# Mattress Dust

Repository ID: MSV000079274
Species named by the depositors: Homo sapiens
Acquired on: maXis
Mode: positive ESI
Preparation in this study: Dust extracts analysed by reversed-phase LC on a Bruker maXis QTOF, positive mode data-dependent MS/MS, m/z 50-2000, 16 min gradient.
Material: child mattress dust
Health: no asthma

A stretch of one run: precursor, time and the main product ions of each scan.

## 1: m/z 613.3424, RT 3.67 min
613.3424   100%, 303.0483   1%

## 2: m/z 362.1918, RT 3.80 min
362.1886   100%, 359.6807   25%, 233.0692   15%, 206.9266   15%

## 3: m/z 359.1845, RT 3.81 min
359.1804   62%, 337.1673   41%, 321.1220   55%, 315.1559   31%, 277.0946   44%, 233.0691   56%, 217.1265   42%, 216.1223   100%,
207.0545   40%, 202.1067   58%, 196.0831   39%, 189.0410   30%, 159.0652   55%, 145.0493   42%, 143.0944   33%, 133.0850   47%,
115.0363   52%, 99.0432   25%

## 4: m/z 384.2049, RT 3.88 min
384.2054   100%

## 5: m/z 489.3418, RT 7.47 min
489.3408   100%, 437.1870   6%, 419.1746   17%, 401.1666   6%, 383.1542   9%, 365.1411   6%, 357.1404   5%

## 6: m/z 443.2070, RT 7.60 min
443.2042   100%, 419.1811   3%, 401.1696   2%, 375.2446   2%, 364.2502   2%, 363.2484   8%, 195.0616   4%, 193.0656   2%,
142.9383   19%

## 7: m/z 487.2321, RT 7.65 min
487.2308   100%, 442.1964   4%, 438.1881   3%, 437.1870   22%, 421.1693   3%, 420.1794   11%, 419.1762   50%, 407.2715   7%,
402.1723   5%, 401.1672   19%, 384.1572   5%, 383.1548   21%, 368.2739   3%, 367.2791   8%, 366.1455   3%, 365.1448   15%,
142.9382   12%

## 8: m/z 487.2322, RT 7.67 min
487.2306   100%, 438.1961   4%, 437.1878   12%, 421.1804   3%, 420.1795   7%, 419.1767   37%, 407.2716   9%, 403.1676   4%,
402.1703   6%, 401.1650   20%, 384.1610   3%, 383.1561   16%, 367.2822   6%, 366.1447   3%, 365.1437   13%, 142.9370   11%

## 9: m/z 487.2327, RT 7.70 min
487.2307   100%, 442.1962   8%, 438.1913   7%, 437.1882   31%, 421.1780   8%, 420.1810   17%, 419.1776   74%, 414.7128   5%,
408.2772   7%, 407.2709   11%, 402.1718   17%, 401.1656   44%, 385.1477   6%, 384.1615   8%, 383.1548   40%, 367.2785   8%,
365.1462   32%, 142.9388   15%

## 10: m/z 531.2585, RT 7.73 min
531.2576   100%, 451.3026   3%, 411.3088   6%, 142.9364   6%

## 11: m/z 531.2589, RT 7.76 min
531.2567   100%, 528.3301   5%, 419.1760   6%, 412.3078   7%, 411.3062   17%, 142.9406   8%

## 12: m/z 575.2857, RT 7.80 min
575.2834   100%, 495.3292   4%, 471.3356   3%, 456.3364   4%, 455.3326   12%, 142.9388   3%

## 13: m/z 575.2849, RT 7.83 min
575.2817   100%, 495.3230   2%, 456.3342   3%, 455.3344   15%, 195.0594   2%, 149.0226   2%

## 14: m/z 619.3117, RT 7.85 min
619.3104   100%, 617.3655   2%, 539.3597   4%, 500.3585   3%, 499.3618   8%

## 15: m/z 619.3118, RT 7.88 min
619.3105   100%, 617.3635   4%, 539.3542   3%, 500.3688   3%, 499.3601   11%, 265.1003   1%

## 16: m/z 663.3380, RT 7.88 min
663.3369   100%, 661.3964   7%, 544.3924   3%, 543.3881   3%

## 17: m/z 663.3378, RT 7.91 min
663.3357   100%, 661.3961   9%, 561.3914   2%, 543.3862   5%, 177.1082   2%

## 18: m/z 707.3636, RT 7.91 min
707.3633   100%, 705.4296   5%, 608.4184   3%, 587.4062   4%

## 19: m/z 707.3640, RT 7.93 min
707.3629   100%, 705.4200   2%, 608.4413   2%, 607.4329   2%, 588.4113   2%, 587.4071   4%, 177.1126   1%

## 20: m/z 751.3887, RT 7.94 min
751.3873   100%, 749.4416   7%, 651.4521   5%, 650.4485   4%

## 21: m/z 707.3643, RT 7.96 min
707.3624   100%, 705.4120   7%, 607.4400   4%, 605.4039   3%, 587.4129   5%

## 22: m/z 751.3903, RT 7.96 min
751.3865   100%, 650.4480   3%, 631.4330   2%

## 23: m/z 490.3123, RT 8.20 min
490.3122   100%, 487.8071   6%, 487.3057   11%, 465.2862   4%, 333.1873   4%, 177.1096   5%, 144.0792   5%, 133.0827   5%

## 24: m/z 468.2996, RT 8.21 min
468.2975   100%, 466.2996   4%, 465.8036   6%, 465.2980   6%, 444.2124   8%, 433.1913   3%, 385.1763   4%, 377.2057   3%,
144.0763   3%, 133.0834   3%

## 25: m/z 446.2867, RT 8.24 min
446.2842   100%, 444.7738   6%, 443.7738   10%, 443.2796   11%, 365.1548   6%, 289.1630   6%, 277.0926   5%, 177.1141   7%,
144.0764   6%, 133.0862   6%

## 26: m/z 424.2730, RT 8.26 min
424.2726   100%, 422.2640   17%, 421.7714   16%, 421.2644   15%, 399.2567   12%, 385.1783   15%, 383.1856   11%, 357.2358   13%,
353.1956   17%, 339.2214   11%, 322.2144   12%, 309.2785   15%

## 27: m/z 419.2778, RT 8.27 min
419.2770   100%, 371.2126   3%, 316.2301   2%, 315.2169   4%, 297.2075   2%, 293.1396   3%, 289.1910   3%, 251.0796   2%,
207.0564   2%, 171.0630   3%

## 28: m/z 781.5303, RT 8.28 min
781.6535   3%, 781.5285   100%, 781.3942   2%

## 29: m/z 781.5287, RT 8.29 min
781.5297   100%

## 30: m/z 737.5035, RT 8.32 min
737.5016   100%

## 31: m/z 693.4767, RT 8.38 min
693.4761   100%, 577.3527   4%

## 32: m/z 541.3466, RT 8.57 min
541.3456   100%, 538.8369   10%, 538.3289   5%, 377.2135   4%, 340.3177   16%, 284.2650   5%, 166.0875   10%, 144.0769   7%

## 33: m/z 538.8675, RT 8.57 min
341.3184   25%, 340.3184   100%, 333.1931   29%, 283.2663   37%, 177.1113   24%, 144.0784   26%, 133.0836   54%, 123.1135   37%

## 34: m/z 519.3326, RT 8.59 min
519.3310   100%, 517.3728   33%, 516.8281   7%, 359.2063   3%, 357.2126   3%, 181.0009   3%, 177.1114   3%, 162.9920   4%,
133.0838   3%

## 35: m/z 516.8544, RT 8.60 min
333.1884   90%, 289.1634   63%, 177.1109   100%, 166.0924   49%, 133.0887   79%

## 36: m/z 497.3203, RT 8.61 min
497.3175   100%, 494.8106   6%, 494.3116   5%, 427.2035   4%, 377.2144   5%, 333.1906   5%, 177.1104   5%, 144.0772   6%,
133.0853   7%

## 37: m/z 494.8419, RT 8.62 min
427.2104   100%, 333.1850   64%, 289.1645   33%, 265.1634   42%, 177.1108   40%, 166.0934   29%, 144.0783   63%, 133.0834   39%

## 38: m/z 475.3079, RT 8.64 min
475.3052   100%, 473.3445   35%, 472.7972   3%, 472.3021   5%, 333.1822   5%, 144.0744   3%

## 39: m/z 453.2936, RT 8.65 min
453.2932   100%, 451.2737   10%, 450.7845   8%, 333.1897   8%

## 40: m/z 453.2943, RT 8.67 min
453.2925   100%, 451.2864   9%, 450.7802   11%, 450.2875   9%, 144.0757   8%

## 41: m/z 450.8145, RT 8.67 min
369.3033   47%, 277.0921   40%, 144.0781   88%, 133.0858   100%

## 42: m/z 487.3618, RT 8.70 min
487.3610   100%, 485.3826   6%, 449.2402   6%, 406.2342   4%

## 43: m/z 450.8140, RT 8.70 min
371.3045   5%, 370.3022   22%, 369.2968   100%

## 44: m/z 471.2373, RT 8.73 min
471.2355   100%, 391.2774   7%, 142.9387   16%

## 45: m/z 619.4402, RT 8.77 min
619.4372   100%

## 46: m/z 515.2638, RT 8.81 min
515.2632   100%, 465.2242   7%, 448.2089   5%, 395.3088   8%, 142.9388   6%

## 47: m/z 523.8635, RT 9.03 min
377.2165   86%, 177.1127   100%

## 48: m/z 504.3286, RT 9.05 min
504.3273   100%, 502.3811   6%, 501.8231   8%, 377.2151   9%, 177.1126   7%, 166.0894   4%, 144.0769   6%

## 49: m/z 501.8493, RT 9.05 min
377.2159   100%, 177.1092   85%, 144.0724   87%, 133.0839   97%

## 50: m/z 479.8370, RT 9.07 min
377.2097   35%, 177.1112   100%, 166.0866   31%, 144.0756   35%, 133.0880   58%

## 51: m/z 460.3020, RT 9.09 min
460.3019   100%, 457.7962   9%, 457.2938   5%, 177.1095   6%, 133.0826   6%

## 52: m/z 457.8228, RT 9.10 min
435.2801   58%, 333.1848   76%, 177.1089   100%, 133.0886   61%

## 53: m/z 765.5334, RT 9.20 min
765.5327   100%

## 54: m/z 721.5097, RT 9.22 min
721.5076   100%

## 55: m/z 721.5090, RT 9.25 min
721.5052   100%

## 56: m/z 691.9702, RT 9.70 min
177.1096   95%, 133.0881   100%

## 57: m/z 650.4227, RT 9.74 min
650.4195   33%, 648.4741   68%, 647.4706   100%

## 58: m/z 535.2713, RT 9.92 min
535.2704   100%, 520.2397   3%, 507.2628   6%, 476.2525   6%, 463.2805   5%

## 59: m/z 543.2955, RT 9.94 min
543.2947   100%, 463.3375   4%, 424.3318   3%, 423.3432   4%, 142.9364   5%

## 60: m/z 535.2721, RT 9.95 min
535.2700   100%, 508.2890   5%, 507.2678   5%, 476.2604   10%, 463.2834   4%

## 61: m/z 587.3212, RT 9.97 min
587.3210   100%, 508.3632   4%, 507.3621   3%, 468.3718   4%, 467.3716   6%

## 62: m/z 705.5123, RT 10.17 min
705.5134   100%, 429.0802   2%

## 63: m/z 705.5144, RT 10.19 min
705.5137   100%

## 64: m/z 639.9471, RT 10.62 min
421.2342   83%, 377.2198   62%, 221.1363   69%, 178.1142   77%, 177.1118   100%, 166.0931   67%, 144.0790   51%

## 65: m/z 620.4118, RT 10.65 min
620.4117   100%, 525.2874   4%, 421.2473   5%, 333.1975   4%, 188.1036   7%, 177.1080   10%, 166.0875   4%, 144.0760   5%,
133.0860   5%

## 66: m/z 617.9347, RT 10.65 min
615.4500   100%, 421.2403   35%, 333.1857   41%, 221.1433   32%, 178.1107   31%, 177.1148   39%, 166.0893   49%, 133.0855   49%

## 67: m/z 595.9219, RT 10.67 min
221.1353   80%, 188.1052   51%, 177.1156   100%, 166.0904   84%, 144.0771   64%, 133.0854   86%

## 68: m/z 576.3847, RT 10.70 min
576.3826   100%, 166.0899   7%, 133.0830   11%

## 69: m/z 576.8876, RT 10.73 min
576.8845   100%, 144.0750   10%, 133.0863   11%

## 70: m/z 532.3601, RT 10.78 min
532.3586   100%, 525.2896   6%, 421.2367   4%, 333.1846   6%, 177.1107   8%, 166.0888   4%, 144.0777   11%
